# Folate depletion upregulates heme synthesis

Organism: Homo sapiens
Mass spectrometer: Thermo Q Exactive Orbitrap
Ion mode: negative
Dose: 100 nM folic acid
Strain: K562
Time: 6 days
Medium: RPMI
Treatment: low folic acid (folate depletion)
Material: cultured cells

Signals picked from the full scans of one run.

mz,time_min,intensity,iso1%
293.051,10.11,1.8e5,15
234.025,10.13,3.9e5,-
210.028,10.13,3.1e5,-
72.993,10.13,2.4e5,-
78.959,10.13,2.2e5,-
228.015,10.13,1.2e5,-
425.003,10.13,1.2e5,-
139.999,10.13,7.5e4,-
628.058,10.14,3.3e5,18
310.020,10.14,1.5e5,-
117.019,10.16,4.5e5,-
507.053,10.16,1.2e5,8
613.142,10.20,7.0e5,23
361.018,10.20,5.1e5,12
294.993,10.20,1.9e5,-
136.040,10.20,1.4e5,-
404.024,10.20,1.0e5,-
303.536,10.20,8.3e4,-
338.989,10.22,2.6e5,10
356.003,10.22,9.4e4,-
72.009,10.23,6.7e5,-
176.020,10.23,5.1e5,-
359.026,10.23,4.8e5,12
346.018,10.23,4.8e5,7
143.022,10.23,4.1e5,-
219.051,10.23,1.9e5,-
246.968,10.23,1.2e5,-
329.015,10.23,1.1e5,-
161.009,10.23,1.1e5,-
126.020,10.23,8.7e4,-
165.976,10.23,8.4e4,-
390.068,10.23,8.1e4,-
363.066,10.23,7.4e4,-
315.036,10.25,2.2e5,-
285.025,10.25,2.2e5,-
258.038,10.25,9.9e4,-
374.037,10.27,5.5e5,13
183.030,10.27,4.7e5,11
219.014,10.27,4.6e5,-
158.046,10.27,4.0e5,-
